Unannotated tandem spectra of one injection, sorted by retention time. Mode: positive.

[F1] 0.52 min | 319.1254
x=86.0653; int=5 | x=87.0242; int=5 | x=143.0928; int=5 | x=148.0362; int=5 | x=166.0630; int=5 | x=173.0713; int=6 | x=173.1101; int=8 | x=185.1461; int=5 | x=189.1011; int=5 | x=201.0794; int=5 | x=203.0865; int=7 | x=302.1249; int=4 | x=317.1401; int=6 | x=319.1247; int=100.

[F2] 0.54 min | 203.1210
x=86.0652; int=68 | x=87.0698; int=7 | x=115.0103; int=6 | x=132.0770; int=100 | x=133.0789; int=7 | x=140.0826; int=8 | x=141.0238; int=5 | x=157.1115; int=46 | x=158.1161; int=10 | x=164.9755; int=7 | x=167.0166; int=7 | x=168.1183; int=6 | x=185.1151; int=5 | x=203.1193; int=84.

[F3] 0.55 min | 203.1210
x=86.0658; int=29 | x=132.0771; int=100 | x=133.0823; int=5 | x=157.1101; int=37 | x=185.1078; int=4 | x=203.1208; int=51.

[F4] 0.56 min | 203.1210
x=86.0657; int=27 | x=132.0772; int=100 | x=133.0833; int=4 | x=157.1114; int=46 | x=185.1073; int=7 | x=203.1211; int=73.

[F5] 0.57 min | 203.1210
x=86.0663; int=54 | x=87.0701; int=3 | x=132.0769; int=100 | x=133.0820; int=7 | x=157.1112; int=40 | x=185.1082; int=6 | x=203.1217; int=91.

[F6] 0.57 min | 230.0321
x=84.0500; int=3 | x=86.0649; int=4 | x=114.9924; int=4 | x=123.0009; int=5 | x=126.0283; int=17 | x=129.0788; int=5 | x=140.0453; int=5 | x=156.0275; int=5 | x=157.0291; int=2 | x=170.0058; int=3 | x=184.0230; int=47 | x=185.0723; int=2 | x=213.0264; int=2 | x=230.0325; int=100.

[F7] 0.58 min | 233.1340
x=86.0651; int=15 | x=124.9647; int=3 | x=132.0783; int=27 | x=134.0887; int=3 | x=146.0033; int=15 | x=186.0344; int=5 | x=186.0910; int=3 | x=187.1255; int=41 | x=188.1279; int=3 | x=192.0122; int=25 | x=193.0140; int=4 | x=214.0888; int=3 | x=215.1245; int=13 | x=233.1345; int=100.

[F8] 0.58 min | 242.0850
x=84.0518; int=4 | x=86.0666; int=3 | x=95.0184; int=2 | x=112.0112; int=3 | x=153.0326; int=6 | x=180.0815; int=7 | x=183.0938; int=2 | x=196.0813; int=3 | x=197.0598; int=3 | x=197.1063; int=2 | x=224.0782; int=12 | x=225.0372; int=3 | x=225.0918; int=3 | x=242.0845; int=100.

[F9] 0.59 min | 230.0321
x=86.0653; int=2 | x=124.0505; int=3 | x=126.0309; int=12 | x=129.0808; int=6 | x=132.0741; int=2 | x=140.0467; int=3 | x=152.0464; int=2 | x=166.0103; int=4 | x=167.0498; int=2 | x=184.0234; int=29 | x=185.0716; int=3 | x=202.0326; int=5 | x=206.1022; int=2 | x=230.0321; int=100.

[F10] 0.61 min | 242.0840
x=84.0500; int=5 | x=132.0717; int=3 | x=135.0251; int=3 | x=135.0656; int=4 | x=136.0630; int=4 | x=153.0267; int=3 | x=156.0531; int=4 | x=163.0143; int=3 | x=180.0818; int=3 | x=194.0676; int=4 | x=197.1124; int=7 | x=201.0058; int=5 | x=224.0738; int=9 | x=242.0860; int=100.

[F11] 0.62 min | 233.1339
x=86.0651; int=12 | x=99.9925; int=7 | x=124.9958; int=5 | x=132.0770; int=45 | x=139.0520; int=5 | x=146.0012; int=19 | x=156.0787; int=5 | x=187.1242; int=38 | x=192.0131; int=23 | x=205.0671; int=5 | x=210.1108; int=4 | x=215.1232; int=19 | x=216.1105; int=5 | x=233.1345; int=100.

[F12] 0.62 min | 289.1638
x=84.0492; int=31 | x=86.0647; int=43 | x=95.0317; int=19 | x=126.0671; int=18 | x=144.0800; int=93 | x=173.1088; int=42 | x=174.1156; int=22 | x=191.0965; int=21 | x=201.1008; int=28 | x=214.0692; int=46 | x=217.0440; int=21 | x=229.0922; int=40 | x=273.0853; int=18 | x=289.1611; int=100.

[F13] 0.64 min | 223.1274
x=83.0174; int=6 | x=84.0501; int=7 | x=101.0303; int=17 | x=120.0546; int=29 | x=123.0175; int=6 | x=123.0652; int=33 | x=124.0664; int=5 | x=160.0538; int=7 | x=165.0342; int=6 | x=171.0085; int=6 | x=175.0646; int=5 | x=178.0672; int=7 | x=199.0860; int=7 | x=223.1271; int=100.

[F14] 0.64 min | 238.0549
x=83.0176; int=9 | x=86.0663; int=7 | x=120.0553; int=100 | x=121.0552; int=12 | x=132.0592; int=6 | x=164.0500; int=14 | x=178.0638; int=6 | x=191.0638; int=6 | x=192.0437; int=49 | x=192.0855; int=15 | x=193.0486; int=9 | x=220.0770; int=11 | x=221.0762; int=6 | x=238.0544; int=60.

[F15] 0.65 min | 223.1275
x=82.9853; int=4 | x=86.0643; int=8 | x=120.0557; int=33 | x=121.0625; int=7 | x=123.0210; int=8 | x=123.0668; int=20 | x=124.0667; int=4 | x=125.0466; int=6 | x=137.0828; int=6 | x=148.0577; int=4 | x=155.0618; int=4 | x=177.0337; int=5 | x=197.0294; int=5 | x=223.1285; int=100.

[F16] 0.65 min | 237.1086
x=120.0547; int=100 | x=121.0586; int=16 | x=126.0697; int=6 | x=136.0545; int=6 | x=137.0643; int=7 | x=137.0838; int=8 | x=146.0367; int=6 | x=162.0715; int=6 | x=164.0498; int=21 | x=175.0308; int=8 | x=191.1033; int=6 | x=192.0456; int=39 | x=218.0670; int=6 | x=237.1093; int=34.

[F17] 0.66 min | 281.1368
x=91.0216; int=3 | x=119.0211; int=5 | x=120.0545; int=10 | x=121.0405; int=3 | x=121.0592; int=4 | x=134.0189; int=3 | x=136.0518; int=100 | x=137.0524; int=8 | x=182.0589; int=16 | x=182.0988; int=5 | x=185.1083; int=3 | x=262.0718; int=3 | x=264.1056; int=4 | x=281.1375; int=60.

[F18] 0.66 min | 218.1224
x=84.0161; int=4 | x=101.0323; int=9 | x=115.0600; int=3 | x=126.0664; int=21 | x=144.0784; int=28 | x=154.0661; int=4 | x=158.0584; int=2 | x=165.9883; int=2 | x=169.0591; int=2 | x=171.0455; int=3 | x=176.9842; int=3 | x=190.0838; int=3 | x=200.0711; int=4 | x=218.1216; int=100.

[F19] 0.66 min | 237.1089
x=120.0546; int=100 | x=122.0301; int=5 | x=127.0105; int=4 | x=130.9791; int=5 | x=136.0141; int=7 | x=137.0851; int=6 | x=146.0390; int=5 | x=164.0484; int=9 | x=175.0574; int=4 | x=192.0459; int=34 | x=195.0215; int=4 | x=219.0949; int=6 | x=220.1240; int=4 | x=237.1063; int=23.

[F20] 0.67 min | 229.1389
x=84.0500; int=5 | x=86.0651; int=10 | x=116.0422; int=5 | x=117.0458; int=6 | x=129.0783; int=6 | x=133.0083; int=16 | x=163.9193; int=6 | x=164.0859; int=13 | x=182.0973; int=10 | x=183.1299; int=5 | x=184.1081; int=5 | x=186.9353; int=6 | x=192.0835; int=7 | x=229.1398; int=100.

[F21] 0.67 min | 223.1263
x=83.0166; int=5 | x=101.0312; int=8 | x=120.0538; int=15 | x=123.0669; int=29 | x=125.0304; int=5 | x=149.0806; int=4 | x=158.0555; int=5 | x=162.0688; int=4 | x=165.0336; int=6 | x=166.0579; int=4 | x=166.1030; int=4 | x=170.0693; int=4 | x=218.9010; int=4 | x=223.1290; int=100.

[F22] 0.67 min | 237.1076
x=120.0548; int=100 | x=128.0490; int=4 | x=134.0777; int=4 | x=137.0364; int=5 | x=146.0423; int=5 | x=159.0725; int=4 | x=164.0490; int=7 | x=177.0335; int=4 | x=190.0898; int=3 | x=192.0470; int=35 | x=194.1191; int=4 | x=219.0615; int=7 | x=220.1345; int=4 | x=237.1066; int=33.

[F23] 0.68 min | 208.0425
x=144.0207; int=14 | x=148.0153; int=3 | x=162.0332; int=100 | x=163.0363; int=9 | x=190.0316; int=24 | x=208.0430; int=25.

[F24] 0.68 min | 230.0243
x=84.0499; int=10 | x=112.0594; int=4 | x=120.9963; int=3 | x=128.0484; int=4 | x=129.0752; int=6 | x=143.9282; int=4 | x=147.0922; int=5 | x=149.0338; int=5 | x=168.1178; int=6 | x=183.1319; int=7 | x=184.0839; int=4 | x=185.1436; int=3 | x=212.1179; int=4 | x=230.0271; int=100.

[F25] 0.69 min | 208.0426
x=144.0204; int=13 | x=162.0331; int=100 | x=163.0366; int=9 | x=190.0306; int=28 | x=208.0428; int=27.

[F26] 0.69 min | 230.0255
x=84.0493; int=2 | x=86.0663; int=4 | x=123.0157; int=2 | x=126.9945; int=2 | x=129.0828; int=2 | x=130.0656; int=2 | x=132.0780; int=4 | x=144.0777; int=2 | x=147.0858; int=2 | x=151.0919; int=2 | x=174.1006; int=2 | x=209.1244; int=2 | x=214.7546; int=2 | x=230.0267; int=100.

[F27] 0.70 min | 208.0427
x=144.0204; int=10 | x=162.0332; int=100 | x=163.0361; int=9 | x=190.0308; int=28 | x=208.0423; int=24.

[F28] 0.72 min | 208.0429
x=144.0207; int=13 | x=162.0332; int=100 | x=163.0363; int=6 | x=190.0307; int=27 | x=208.0428; int=26.

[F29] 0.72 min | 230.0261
x=116.0443; int=2 | x=121.0367; int=2 | x=129.0804; int=1 | x=130.0626; int=2 | x=133.0818; int=1 | x=187.0429; int=1 | x=197.0155; int=1 | x=202.0626; int=1 | x=211.1118; int=1 | x=212.1467; int=2 | x=215.0840; int=2 | x=217.0393; int=1 | x=217.0804; int=1 | x=230.0262; int=100.

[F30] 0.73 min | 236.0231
x=135.0390; int=14 | x=146.0344; int=21 | x=150.0373; int=33 | x=159.0613; int=24 | x=162.0338; int=100 | x=163.0346; int=17 | x=190.0310; int=16 | x=192.0795; int=48 | x=199.9826; int=46 | x=201.9993; int=33 | x=217.0719; int=14 | x=217.9957; int=57 | x=220.0139; int=15 | x=236.0194; int=55.

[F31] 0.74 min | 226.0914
x=101.0315; int=13 | x=107.0323; int=5 | x=126.0285; int=26 | x=136.0516; int=4 | x=144.0197; int=7 | x=152.0462; int=11 | x=162.0336; int=30 | x=166.1099; int=8 | x=189.0859; int=5 | x=201.9978; int=5 | x=207.0957; int=33 | x=208.0782; int=6 | x=210.1059; int=5 | x=226.0910; int=100.

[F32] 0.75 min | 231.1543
x=86.0658; int=100 | x=87.0684; int=6 | x=118.0587; int=4 | x=162.0339; int=4 | x=172.0217; int=3 | x=187.0663; int=4 | x=187.1207; int=4 | x=200.0508; int=6 | x=215.0750; int=22 | x=216.0788; int=4 | x=231.1543; int=51.

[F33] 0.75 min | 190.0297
x=86.0388; int=4 | x=105.9365; int=5 | x=106.0243; int=4 | x=119.9754; int=5 | x=121.9365; int=5 | x=125.9586; int=4 | x=132.0201; int=6 | x=136.0467; int=4 | x=144.0210; int=11 | x=160.0080; int=4 | x=162.0343; int=100 | x=163.0372; int=10 | x=163.9950; int=4 | x=190.0285; int=6.

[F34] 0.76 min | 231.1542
x=86.0657; int=100 | x=87.0704; int=3 | x=118.0597; int=6 | x=168.1180; int=3 | x=185.1435; int=4 | x=200.0536; int=3 | x=214.9819; int=3 | x=215.0748; int=7 | x=216.0836; int=3 | x=231.1548; int=44.

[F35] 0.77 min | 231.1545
x=86.0659; int=100 | x=87.0694; int=5 | x=118.0601; int=6 | x=166.1037; int=4 | x=184.1134; int=6 | x=185.1474; int=4 | x=215.0758; int=7 | x=231.1547; int=43.

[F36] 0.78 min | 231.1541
x=86.0658; int=100 | x=87.0710; int=4 | x=118.0604; int=4 | x=166.1016; int=6 | x=184.1136; int=21 | x=185.1476; int=4 | x=203.0046; int=3 | x=215.0785; int=10 | x=231.1541; int=41.

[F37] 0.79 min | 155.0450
x=78.9809; int=3 | x=83.9439; int=3 | x=95.0302; int=3 | x=97.0362; int=4 | x=99.9585; int=3 | x=111.9955; int=3 | x=112.0469; int=5 | x=113.9367; int=6 | x=114.9639; int=4 | x=120.0010; int=3 | x=132.0073; int=3 | x=144.0779; int=4 | x=145.0191; int=5 | x=155.0457; int=100.

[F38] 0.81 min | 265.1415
x=123.0235; int=6 | x=123.0899; int=4 | x=147.0900; int=6 | x=160.0058; int=6 | x=165.0814; int=39 | x=176.0502; int=4 | x=179.0451; int=5 | x=187.0692; int=5 | x=189.0888; int=4 | x=201.0950; int=4 | x=202.0745; int=5 | x=245.0146; int=5 | x=248.0719; int=7 | x=265.1409; int=100.

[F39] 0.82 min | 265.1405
x=115.0477; int=4 | x=123.0295; int=4 | x=123.0682; int=3 | x=145.0139; int=3 | x=165.0813; int=12 | x=166.0835; int=3 | x=167.0982; int=2 | x=173.0180; int=2 | x=179.0685; int=3 | x=188.0955; int=2 | x=205.0732; int=2 | x=213.0220; int=2 | x=248.0778; int=2 | x=265.1404; int=100.

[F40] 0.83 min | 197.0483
x=96.0343; int=2 | x=112.0587; int=3 | x=129.0745; int=2 | x=132.0196; int=2 | x=140.0222; int=25 | x=141.0203; int=5 | x=150.0668; int=2 | x=151.0606; int=2 | x=158.0372; int=3 | x=178.1108; int=2 | x=180.0303; int=2 | x=185.1030; int=2 | x=191.0263; int=2 | x=197.0485; int=100.

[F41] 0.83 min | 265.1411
x=101.0311; int=6 | x=123.0653; int=5 | x=152.0504; int=3 | x=161.0601; int=5 | x=163.0617; int=2 | x=165.0822; int=33 | x=166.0833; int=4 | x=187.0848; int=4 | x=194.9644; int=2 | x=207.0966; int=6 | x=237.2167; int=3 | x=248.0748; int=5 | x=263.0197; int=2 | x=265.1416; int=100.

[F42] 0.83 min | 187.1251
x=78.0370; int=23 | x=84.0505; int=17 | x=84.9320; int=16 | x=86.0668; int=24 | x=100.9035; int=14 | x=112.0836; int=17 | x=128.0804; int=40 | x=144.8954; int=15 | x=144.9697; int=21 | x=145.1107; int=100 | x=150.9921; int=18 | x=163.0384; int=15 | x=168.0853; int=21 | x=168.9309; int=16.

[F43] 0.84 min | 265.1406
x=101.0311; int=5 | x=110.0464; int=2 | x=123.0663; int=5 | x=124.0526; int=2 | x=139.9775; int=2 | x=149.0880; int=2 | x=165.0821; int=35 | x=169.0556; int=2 | x=188.0529; int=2 | x=219.0972; int=2 | x=221.0282; int=2 | x=246.0969; int=3 | x=256.0820; int=2 | x=265.1398; int=100.

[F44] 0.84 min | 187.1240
x=77.0999; int=14 | x=83.8982; int=10 | x=90.0242; int=9 | x=128.0811; int=35 | x=128.9271; int=20 | x=136.0683; int=15 | x=140.9375; int=11 | x=142.0455; int=10 | x=142.9856; int=18 | x=145.1096; int=78 | x=145.9076; int=10 | x=151.0515; int=10 | x=163.9188; int=12 | x=187.1261; int=100.

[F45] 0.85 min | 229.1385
x=86.0661; int=25 | x=116.0436; int=41 | x=122.0693; int=3 | x=166.1013; int=32 | x=167.1058; int=4 | x=182.0797; int=5 | x=183.1257; int=3 | x=184.0879; int=4 | x=184.1125; int=91 | x=185.1197; int=3 | x=194.1009; int=6 | x=211.0473; int=4 | x=215.0775; int=10 | x=229.1387; int=100.

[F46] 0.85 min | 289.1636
x=87.0688; int=5 | x=101.0307; int=11 | x=112.9680; int=5 | x=116.0435; int=5 | x=118.0578; int=8 | x=159.0533; int=9 | x=171.0553; int=5 | x=189.1047; int=7 | x=215.1211; int=5 | x=264.9539; int=5 | x=271.0746; int=11 | x=272.0760; int=6 | x=287.1226; int=5 | x=289.1632; int=100.

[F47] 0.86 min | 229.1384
x=86.0652; int=23 | x=116.0439; int=49 | x=138.1114; int=2 | x=148.0905; int=2 | x=166.1009; int=21 | x=167.1072; int=5 | x=182.1053; int=3 | x=183.0548; int=3 | x=184.1132; int=63 | x=185.1167; int=8 | x=194.0952; int=2 | x=200.0575; int=2 | x=215.0769; int=4 | x=229.1391; int=100.

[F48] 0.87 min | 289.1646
x=84.0500; int=8 | x=109.0475; int=5 | x=127.0117; int=4 | x=153.0535; int=4 | x=159.0531; int=7 | x=160.0314; int=5 | x=189.1053; int=13 | x=208.0107; int=4 | x=212.0990; int=4 | x=214.0754; int=5 | x=235.0893; int=5 | x=271.0627; int=5 | x=271.1091; int=10 | x=289.1628; int=100.

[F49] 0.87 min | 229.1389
x=86.0664; int=44 | x=87.0691; int=2 | x=116.0444; int=58 | x=132.0763; int=3 | x=166.1012; int=9 | x=182.1074; int=7 | x=183.0526; int=2 | x=183.1238; int=2 | x=184.1138; int=32 | x=186.9428; int=4 | x=198.1115; int=2 | x=200.0566; int=2 | x=215.0741; int=3 | x=229.1386; int=100.

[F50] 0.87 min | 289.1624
x=114.0375; int=3 | x=126.0629; int=4 | x=169.0012; int=3 | x=179.0630; int=3 | x=185.0543; int=4 | x=189.1045; int=6 | x=214.1045; int=3 | x=216.0977; int=4 | x=229.0940; int=4 | x=245.9926; int=3 | x=247.0524; int=3 | x=271.0662; int=6 | x=287.1457; int=3 | x=289.1627; int=100.

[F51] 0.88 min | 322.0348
x=84.9285; int=41 | x=163.0593; int=20 | x=234.9980; int=89 | x=253.0036; int=40 | x=261.0686; int=20 | x=271.0144; int=18 | x=281.0112; int=36 | x=283.0417; int=20 | x=289.0262; int=34 | x=299.0176; int=91 | x=304.1342; int=22 | x=317.0321; int=100 | x=320.1340; int=20 | x=320.2008; int=18.

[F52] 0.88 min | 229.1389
x=86.0659; int=28 | x=87.0672; int=3 | x=114.0424; int=3 | x=116.0441; int=90 | x=166.1019; int=6 | x=182.1089; int=7 | x=183.0541; int=4 | x=184.1133; int=23 | x=210.1046; int=4 | x=229.1388; int=100.

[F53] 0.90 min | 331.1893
x=86.0643; int=65 | x=123.0171; int=32 | x=185.1433; int=41 | x=186.1046; int=100 | x=187.1098; int=24 | x=213.1419; int=27 | x=214.1020; int=74 | x=230.0692; int=20 | x=314.1952; int=17 | x=329.1015; int=19 | x=329.1336; int=32 | x=329.1646; int=24 | x=329.1951; int=29 | x=331.1900; int=39.

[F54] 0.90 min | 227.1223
x=84.0391; int=9 | x=86.0653; int=30 | x=88.0091; int=9 | x=105.0054; int=9 | x=116.0442; int=100 | x=126.0310; int=19 | x=127.0143; int=17 | x=180.0818; int=11 | x=181.0795; int=14 | x=183.0701; int=8 | x=197.2204; int=12 | x=209.1086; int=12 | x=220.0731; int=11 | x=227.1225; int=83.

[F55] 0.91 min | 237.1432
x=101.0284; int=15 | x=114.0279; int=10 | x=127.0154; int=6 | x=130.0159; int=6 | x=137.0840; int=46 | x=142.0248; int=23 | x=149.0427; int=6 | x=164.0499; int=8 | x=190.0338; int=12 | x=192.0483; int=10 | x=197.0560; int=6 | x=204.9844; int=6 | x=207.0961; int=5 | x=237.1462; int=100.

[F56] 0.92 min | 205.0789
x=118.0383; int=8 | x=132.0574; int=4 | x=143.0480; int=5 | x=144.0576; int=5 | x=146.0364; int=52 | x=159.0682; int=7 | x=188.0511; int=100 | x=189.0542; int=10 | x=205.0796; int=14.

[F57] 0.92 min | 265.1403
x=86.0662; int=3 | x=101.0327; int=2 | x=120.0498; int=2 | x=123.0653; int=4 | x=124.0360; int=2 | x=129.0803; int=1 | x=130.9766; int=2 | x=137.0417; int=2 | x=165.0808; int=30 | x=166.0851; int=4 | x=201.0906; int=1 | x=220.0643; int=3 | x=263.0889; int=1 | x=265.1408; int=100.

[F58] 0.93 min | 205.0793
x=118.0382; int=10 | x=132.0566; int=5 | x=143.0501; int=4 | x=144.0562; int=9 | x=146.0368; int=35 | x=147.0398; int=3 | x=159.0683; int=6 | x=170.0395; int=4 | x=188.0513; int=100 | x=189.0545; int=10 | x=205.0786; int=11.

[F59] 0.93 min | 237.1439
x=83.0172; int=7 | x=101.0309; int=12 | x=110.0472; int=7 | x=114.0264; int=8 | x=118.0617; int=9 | x=119.0582; int=8 | x=122.0573; int=6 | x=137.0849; int=25 | x=142.0256; int=25 | x=193.0495; int=9 | x=197.0467; int=9 | x=204.0285; int=6 | x=227.0783; int=7 | x=237.1439; int=100.

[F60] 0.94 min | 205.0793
x=118.0381; int=12 | x=132.0556; int=5 | x=143.0483; int=4 | x=144.0579; int=10 | x=146.0367; int=40 | x=159.0706; int=5 | x=170.0379; int=7 | x=188.0512; int=100 | x=189.0554; int=9 | x=205.0798; int=11.

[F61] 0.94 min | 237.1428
x=83.0182; int=12 | x=101.0302; int=9 | x=114.0274; int=12 | x=132.0564; int=8 | x=137.0847; int=31 | x=142.0287; int=38 | x=158.0050; int=9 | x=164.0459; int=14 | x=166.0652; int=28 | x=170.0230; int=19 | x=179.0953; int=21 | x=221.1021; int=8 | x=229.0256; int=8 | x=237.1441; int=100.

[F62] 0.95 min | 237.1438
x=86.0658; int=7 | x=101.0315; int=5 | x=106.0507; int=5 | x=114.0263; int=13 | x=118.0538; int=5 | x=136.0627; int=5 | x=137.0835; int=43 | x=138.0823; int=8 | x=142.0269; int=40 | x=158.8998; int=5 | x=164.0420; int=5 | x=166.0636; int=18 | x=191.1035; int=6 | x=237.1444; int=100.

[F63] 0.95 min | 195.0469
x=84.0425; int=7 | x=103.0137; int=7 | x=108.0170; int=7 | x=116.9713; int=7 | x=125.0358; int=19 | x=135.0189; int=48 | x=141.0814; int=9 | x=149.0352; int=13 | x=151.0627; int=7 | x=153.0311; int=19 | x=168.0303; int=7 | x=171.1183; int=11 | x=172.1135; int=9 | x=195.0467; int=100.

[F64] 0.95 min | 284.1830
x=86.0658; int=23 | x=107.0324; int=22 | x=124.0612; int=27 | x=135.0661; int=21 | x=140.0471; int=23 | x=142.0747; int=21 | x=160.0509; int=19 | x=166.0792; int=19 | x=197.1101; int=18 | x=198.0758; int=21 | x=264.1526; int=17 | x=265.1016; int=23 | x=266.1715; int=83 | x=284.1800; int=100.

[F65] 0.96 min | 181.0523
x=84.0487; int=2 | x=86.0637; int=2 | x=97.9385; int=2 | x=113.9349; int=2 | x=115.0425; int=2 | x=124.0240; int=23 | x=129.0780; int=3 | x=136.0511; int=2 | x=139.9436; int=2 | x=141.9308; int=4 | x=142.0422; int=2 | x=142.9970; int=1 | x=143.0459; int=2 | x=181.0523; int=100.

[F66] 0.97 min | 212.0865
x=84.9298; int=29 | x=87.0118; int=9 | x=125.9618; int=34 | x=126.0424; int=10 | x=138.0295; int=10 | x=138.0437; int=12 | x=140.0490; int=15 | x=143.9733; int=25 | x=146.9015; int=12 | x=155.0734; int=10 | x=176.9720; int=10 | x=194.0726; int=64 | x=195.0495; int=10 | x=212.0862; int=100.

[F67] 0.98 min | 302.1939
x=86.0662; int=62 | x=163.0435; int=15 | x=171.0925; int=23 | x=185.1458; int=100 | x=187.0860; int=72 | x=188.0899; int=17 | x=203.1181; int=42 | x=213.1407; int=92 | x=227.0966; int=21 | x=237.0939; int=14 | x=272.0842; int=19 | x=284.0831; int=16 | x=300.1966; int=33 | x=302.1963; int=51.

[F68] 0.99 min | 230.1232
x=86.0657; int=96 | x=87.0686; int=6 | x=116.0434; int=82 | x=117.0461; int=8 | x=132.0755; int=4 | x=166.1017; int=20 | x=184.1132; int=66 | x=185.1167; int=4 | x=185.1502; int=3 | x=230.1234; int=100.

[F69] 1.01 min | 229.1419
x=86.0657; int=55 | x=116.0443; int=96 | x=166.1000; int=11 | x=167.1042; int=4 | x=177.9373; int=3 | x=182.0654; int=3 | x=182.1099; int=12 | x=184.1139; int=30 | x=185.1172; int=5 | x=205.9634; int=3 | x=229.1395; int=100.

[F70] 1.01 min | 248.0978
x=83.0164; int=6 | x=84.0477; int=7 | x=118.0612; int=6 | x=145.0462; int=6 | x=149.0428; int=6 | x=152.9259; int=6 | x=174.0053; int=6 | x=183.0793; int=10 | x=189.0810; int=13 | x=195.0902; int=6 | x=215.0674; int=15 | x=230.0886; int=11 | x=231.0884; int=12 | x=248.0980; int=100.

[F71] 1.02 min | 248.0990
x=144.0571; int=7 | x=158.9603; int=4 | x=188.1078; int=4 | x=194.9764; int=6 | x=199.0925; int=6 | x=202.0523; int=7 | x=214.0545; int=12 | x=215.0608; int=17 | x=216.0642; int=15 | x=217.0790; int=15 | x=225.0419; int=4 | x=228.0609; int=4 | x=230.0877; int=18 | x=248.0994; int=100.

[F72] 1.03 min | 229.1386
x=86.0656; int=71 | x=116.0437; int=100 | x=117.0477; int=6 | x=183.1137; int=4 | x=184.1107; int=5 | x=229.1398; int=96.

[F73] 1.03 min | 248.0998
x=120.0529; int=5 | x=124.0625; int=4 | x=149.0866; int=7 | x=158.9592; int=5 | x=161.0595; int=6 | x=180.0587; int=4 | x=187.0714; int=5 | x=202.0555; int=13 | x=214.0518; int=4 | x=215.0638; int=10 | x=217.0763; int=8 | x=230.0864; int=21 | x=231.0878; int=8 | x=248.0999; int=100.

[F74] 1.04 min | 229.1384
x=86.0666; int=33 | x=116.0436; int=94 | x=117.0457; int=4 | x=184.1064; int=5 | x=229.1393; int=100.

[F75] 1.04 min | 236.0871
x=119.0234; int=5 | x=120.0547; int=18 | x=123.0158; int=9 | x=137.9888; int=5 | x=148.9820; int=4 | x=150.0426; int=16 | x=166.0650; int=32 | x=167.0710; int=5 | x=190.0778; int=8 | x=191.0861; int=5 | x=218.0755; int=40 | x=219.0628; int=6 | x=219.0816; int=7 | x=236.0866; int=100.

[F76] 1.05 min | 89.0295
x=76.9678; int=7 | x=77.9663; int=6 | x=82.9658; int=11 | x=84.9907; int=5 | x=85.9768; int=8 | x=86.9743; int=20 | x=89.0302; int=100.

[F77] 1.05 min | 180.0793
x=84.0506; int=4 | x=96.0232; int=3 | x=106.0181; int=3 | x=124.0250; int=80 | x=129.0749; int=3 | x=135.0318; int=4 | x=142.0379; int=6 | x=156.0007; int=4 | x=157.0273; int=2 | x=159.0315; int=3 | x=180.0798; int=100.

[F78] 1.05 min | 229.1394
x=86.0656; int=44 | x=116.0441; int=100 | x=117.0491; int=6 | x=213.1429; int=3 | x=229.1381; int=62.

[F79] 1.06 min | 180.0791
x=96.9403; int=2 | x=118.0593; int=2 | x=124.0253; int=32 | x=125.0259; int=3 | x=129.0778; int=8 | x=130.0802; int=2 | x=137.9960; int=2 | x=139.0184; int=2 | x=142.0371; int=4 | x=156.9212; int=2 | x=159.9964; int=2 | x=163.0378; int=2 | x=165.0622; int=2 | x=180.0795; int=100.

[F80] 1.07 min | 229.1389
x=86.0663; int=42 | x=116.0438; int=100 | x=129.0300; int=6 | x=141.9353; int=6 | x=159.0620; int=3 | x=184.1159; int=7 | x=197.0347; int=3 | x=229.1379; int=96.

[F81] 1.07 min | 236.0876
x=107.0323; int=6 | x=120.0536; int=5 | x=123.0186; int=6 | x=129.0813; int=7 | x=130.9806; int=4 | x=150.0427; int=11 | x=151.0450; int=4 | x=176.0491; int=6 | x=190.0795; int=6 | x=196.0118; int=6 | x=218.0730; int=55 | x=219.0810; int=6 | x=221.1505; int=4 | x=236.0866; int=100.

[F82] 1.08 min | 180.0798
x=96.0258; int=5 | x=124.0244; int=17 | x=134.0309; int=2 | x=135.0442; int=1 | x=137.9654; int=2 | x=143.9467; int=1 | x=144.9947; int=1 | x=153.0481; int=1 | x=157.9460; int=1 | x=158.0104; int=2 | x=160.9676; int=2 | x=162.9918; int=2 | x=167.0060; int=2 | x=180.0794; int=100.

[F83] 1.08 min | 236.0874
x=87.0117; int=8 | x=107.0393; int=5 | x=150.0452; int=13 | x=155.1081; int=5 | x=176.0244; int=11 | x=190.0727; int=14 | x=195.0565; int=5 | x=200.0612; int=8 | x=209.1115; int=5 | x=218.0740; int=50 | x=219.0834; int=9 | x=220.0869; int=5 | x=230.9399; int=7 | x=236.0880; int=100.

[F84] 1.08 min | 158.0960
x=82.0322; int=4 | x=84.0140; int=5 | x=84.0493; int=5 | x=97.9649; int=4 | x=100.9688; int=4 | x=106.9659; int=4 | x=112.0480; int=10 | x=112.0833; int=6 | x=117.9618; int=4 | x=124.9754; int=4 | x=128.9273; int=4 | x=140.0835; int=98 | x=141.0884; int=4 | x=158.0957; int=100.

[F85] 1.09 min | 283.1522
x=115.0786; int=4 | x=130.0673; int=4 | x=139.0491; int=5 | x=176.0863; int=7 | x=183.0943; int=18 | x=184.0879; int=6 | x=196.0528; int=4 | x=216.9842; int=4 | x=232.0354; int=5 | x=243.0378; int=6 | x=254.9353; int=6 | x=264.1008; int=5 | x=281.1692; int=5 | x=283.1522; int=100.

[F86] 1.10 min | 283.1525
x=97.0746; int=3 | x=110.0425; int=4 | x=120.0542; int=4 | x=121.0471; int=3 | x=130.0274; int=3 | x=133.0600; int=2 | x=169.0505; int=3 | x=183.0924; int=16 | x=218.0917; int=3 | x=225.1022; int=3 | x=261.0504; int=3 | x=262.1158; int=3 | x=267.1163; int=3 | x=283.1521; int=100.

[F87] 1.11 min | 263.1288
x=86.0657; int=100 | x=87.0527; int=11 | x=87.0691; int=16 | x=120.0538; int=21 | x=121.0383; int=12 | x=150.0390; int=20 | x=162.0499; int=19 | x=197.2367; int=15 | x=202.1272; int=12 | x=214.0841; int=12 | x=218.0680; int=15 | x=240.0441; int=13 | x=245.0780; int=19 | x=263.1287; int=72.

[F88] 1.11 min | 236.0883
x=84.0141; int=6 | x=84.0520; int=5 | x=137.0828; int=6 | x=139.0264; int=5 | x=149.0348; int=8 | x=164.0873; int=6 | x=176.0260; int=12 | x=189.0774; int=4 | x=190.0736; int=7 | x=192.0887; int=8 | x=200.0615; int=5 | x=218.0750; int=38 | x=219.0817; int=10 | x=236.0869; int=100.

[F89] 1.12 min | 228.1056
x=83.0209; int=3 | x=86.0666; int=29 | x=87.0708; int=4 | x=101.0292; int=4 | x=116.0437; int=100 | x=117.0464; int=6 | x=128.0456; int=6 | x=140.0808; int=6 | x=165.0352; int=3 | x=169.0778; int=4 | x=192.0835; int=3 | x=210.0949; int=59 | x=211.0985; int=4 | x=228.1052; int=18.

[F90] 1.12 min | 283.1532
x=119.0609; int=4 | x=127.0616; int=4 | x=147.0915; int=4 | x=160.0208; int=4 | x=166.0633; int=4 | x=171.0614; int=6 | x=183.0923; int=15 | x=184.8977; int=4 | x=191.0099; int=5 | x=195.9021; int=4 | x=261.0526; int=7 | x=267.1225; int=10 | x=274.0815; int=6 | x=283.1496; int=100.

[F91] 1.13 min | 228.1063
x=86.0655; int=46 | x=100.0475; int=5 | x=116.0443; int=100 | x=128.0448; int=4 | x=138.0652; int=4 | x=140.0845; int=7 | x=141.9350; int=5 | x=164.0867; int=8 | x=168.0786; int=9 | x=182.0981; int=8 | x=192.0825; int=6 | x=210.0946; int=67 | x=211.0961; int=5 | x=228.1079; int=22.

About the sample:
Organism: Homo sapiens
Acquired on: maXis
Sample: treatment: storage in 100% ethanol; material: feces on swab
Project: 20200205 FecalKit LCMS Evaluation
Tags: fecal, swabs
